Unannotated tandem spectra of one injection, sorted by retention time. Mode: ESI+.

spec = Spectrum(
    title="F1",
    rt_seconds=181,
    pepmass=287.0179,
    data=[(65.041,0.03),(92.051,0.65),(108.045,0.77),(109.049,0.06),(110.061,0.06),(120.058,0.03),(130.017,0.09),(131.000,0.04),(132.012,0.05),(149.012,0.03),(156.012,1.00),(157.014,0.07),(158.005,0.04),(167.021,0.03)]
)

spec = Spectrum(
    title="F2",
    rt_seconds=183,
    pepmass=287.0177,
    data=[(65.041,0.03),(80.052,0.02),(92.050,0.71),(93.054,0.05),(108.045,1.00),(109.048,0.08),(110.061,0.12),(120.056,0.05),(130.018,0.11),(132.014,0.03),(156.012,0.93),(157.015,0.09),(158.007,0.05),(219.043,0.01)]
)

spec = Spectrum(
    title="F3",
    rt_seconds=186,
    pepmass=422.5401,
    data=[(100.994,0.22),(112.990,0.24),(131.002,0.87),(135.000,0.16),(149.011,1.00),(167.023,0.50),(245.939,0.16),(331.215,0.16)]
)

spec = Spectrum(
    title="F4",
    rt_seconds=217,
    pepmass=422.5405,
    data=[(112.991,0.17),(131.002,0.89),(149.013,1.00),(167.023,0.44)]
)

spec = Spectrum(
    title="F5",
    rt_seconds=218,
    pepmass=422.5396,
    data=[(98.976,0.22),(131.004,0.69),(149.013,1.00),(167.022,0.23)]
)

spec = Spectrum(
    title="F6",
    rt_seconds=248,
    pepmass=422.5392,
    data=[(112.991,0.11),(119.004,0.11),(131.002,0.73),(149.012,1.00),(167.024,0.62),(331.215,0.31),(393.971,0.12)]
)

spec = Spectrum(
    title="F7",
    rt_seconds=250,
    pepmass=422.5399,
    data=[(98.976,0.15),(131.003,0.89),(149.013,1.00),(150.013,0.13),(167.023,0.51),(331.216,0.13),(333.949,0.12)]
)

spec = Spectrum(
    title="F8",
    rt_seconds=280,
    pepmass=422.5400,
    data=[(98.976,0.11),(112.990,0.18),(131.002,1.00),(149.012,0.97),(167.022,0.35),(297.983,0.13),(331.219,0.16),(331.956,0.14)]
)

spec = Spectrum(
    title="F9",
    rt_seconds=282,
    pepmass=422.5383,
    data=[(131.001,0.64),(149.013,1.00),(167.023,0.43),(331.214,0.14),(377.020,0.15),(393.965,0.15),(411.985,0.11),(415.974,0.18)]
)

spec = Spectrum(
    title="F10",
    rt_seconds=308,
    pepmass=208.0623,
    data=[(84.957,0.11),(131.002,0.15),(184.113,1.00),(196.556,0.11)]
)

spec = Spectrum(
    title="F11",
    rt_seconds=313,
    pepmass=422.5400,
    data=[(112.991,0.12),(116.985,0.13),(131.001,0.60),(149.012,1.00),(167.022,0.44),(331.217,0.14),(393.966,0.15)]
)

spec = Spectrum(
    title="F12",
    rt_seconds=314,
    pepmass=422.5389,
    data=[(98.976,0.24),(100.991,0.12),(112.993,0.15),(131.002,0.56),(149.013,1.00),(167.022,0.47),(276.981,0.11),(331.212,0.11)]
)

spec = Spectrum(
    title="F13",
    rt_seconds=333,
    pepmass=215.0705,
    data=[(84.997,0.06),(90.902,0.03),(103.007,0.11),(113.964,0.03),(121.019,0.03),(131.975,0.06),(139.027,0.05),(149.941,0.04),(156.079,0.06),(184.112,0.75),(185.116,0.15),(196.110,0.03),(212.107,1.00),(213.110,0.15)]
)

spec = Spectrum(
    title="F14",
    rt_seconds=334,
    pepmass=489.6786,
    data=[(268.097,0.29),(269.100,0.05),(305.082,0.04),(314.087,0.22),(316.085,0.04),(319.098,0.12),(328.102,0.47),(329.105,0.05),(333.114,0.35),(334.100,0.07),(342.118,1.00),(343.120,0.11),(388.107,0.08),(489.679,0.08)]
)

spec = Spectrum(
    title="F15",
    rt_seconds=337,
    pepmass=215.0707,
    data=[(90.904,0.20),(149.941,0.39),(151.938,0.26),(184.113,1.00),(212.105,0.98)]
)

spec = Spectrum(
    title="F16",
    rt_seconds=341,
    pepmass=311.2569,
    data=[(131.002,0.03),(149.013,0.08),(167.026,0.03),(184.112,0.03),(212.107,0.11),(268.097,1.00),(269.102,0.07),(286.109,0.12)]
)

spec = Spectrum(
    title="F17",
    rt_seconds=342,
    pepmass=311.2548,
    data=[(130.999,0.09),(149.011,0.10),(167.020,0.06),(182.881,0.05),(184.111,0.06),(212.107,0.12),(268.097,1.00),(269.099,0.05),(286.109,0.09)]
)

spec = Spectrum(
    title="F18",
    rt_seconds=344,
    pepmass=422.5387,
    data=[(112.992,0.18),(131.002,1.00),(149.013,1.00),(167.023,0.60),(331.214,0.24),(369.160,0.17)]
)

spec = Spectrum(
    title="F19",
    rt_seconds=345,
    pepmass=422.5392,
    data=[(98.978,0.14),(131.002,1.00),(149.013,0.60),(167.024,0.35),(331.213,0.30),(415.977,0.12)]
)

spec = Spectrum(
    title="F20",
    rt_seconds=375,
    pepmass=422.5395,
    data=[(116.984,0.17),(131.002,0.47),(149.011,1.00),(167.023,0.29),(331.214,0.25),(393.968,0.18)]
)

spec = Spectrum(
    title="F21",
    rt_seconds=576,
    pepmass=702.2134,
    data=[(167.055,0.12),(223.064,0.48),(225.044,0.19),(281.050,0.11),(285.008,0.34),(299.063,0.61),(300.061,0.23),(355.069,1.00),(356.069,0.43),(357.068,0.16),(359.028,0.50),(360.033,0.12),(371.101,0.28),(429.088,0.24)]
)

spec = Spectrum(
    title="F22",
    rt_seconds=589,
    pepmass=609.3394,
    data=[(609.214,0.05),(609.339,1.00)]
)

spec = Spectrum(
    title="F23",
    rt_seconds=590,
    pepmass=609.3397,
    data=[(236.238,0.05),(609.336,1.00)]
)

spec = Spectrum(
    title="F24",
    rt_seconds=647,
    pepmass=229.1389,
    data=[(115.965,0.15),(116.972,0.23),(117.979,0.12),(118.968,1.00),(119.976,0.49),(120.965,0.18),(127.974,0.08),(128.963,0.14),(129.971,0.08),(133.973,0.08),(145.957,0.10),(148.089,0.08),(150.956,0.06),(211.126,0.10)]
)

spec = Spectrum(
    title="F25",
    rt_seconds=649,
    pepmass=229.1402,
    data=[(59.933,0.06),(74.939,0.05),(101.964,0.06),(115.964,0.18),(116.974,0.23),(117.980,0.15),(118.968,1.00),(119.974,0.43),(120.967,0.10),(128.964,0.15),(129.972,0.12),(145.959,0.05),(148.085,0.09),(211.128,0.13)]
)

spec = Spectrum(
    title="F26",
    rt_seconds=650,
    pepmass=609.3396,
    data=[(115.964,0.03),(607.333,0.04),(609.338,1.00)]
)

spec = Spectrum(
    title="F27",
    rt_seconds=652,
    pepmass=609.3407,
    data=[(115.965,0.04),(355.065,0.03),(607.376,0.02),(609.340,1.00)]
)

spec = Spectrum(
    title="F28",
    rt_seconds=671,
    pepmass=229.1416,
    data=[(104.952,0.09),(115.964,0.09),(116.973,0.27),(117.960,0.12),(118.968,1.00),(119.975,0.53),(120.965,0.18),(121.973,0.08),(126.969,0.06),(128.962,0.16),(129.973,0.08),(133.978,0.11),(145.953,0.08),(211.126,0.11)]
)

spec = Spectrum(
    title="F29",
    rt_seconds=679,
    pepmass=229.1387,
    data=[(115.963,0.11),(116.955,0.08),(116.972,0.40),(117.964,0.08),(117.979,0.17),(118.968,1.00),(119.975,0.57),(120.967,0.15),(127.974,0.07),(128.964,0.15),(129.969,0.11),(133.975,0.18),(181.975,0.09),(211.126,0.08)]
)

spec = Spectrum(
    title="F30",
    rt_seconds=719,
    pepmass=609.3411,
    data=[(607.327,0.03),(609.342,1.00)]
)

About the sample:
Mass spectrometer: maXis
Preparation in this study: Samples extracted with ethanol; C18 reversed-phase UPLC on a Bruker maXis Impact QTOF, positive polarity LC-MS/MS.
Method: C18 RP-UPLC maXis Impact positive mode
Material: standard mix
Run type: standard
Keywords: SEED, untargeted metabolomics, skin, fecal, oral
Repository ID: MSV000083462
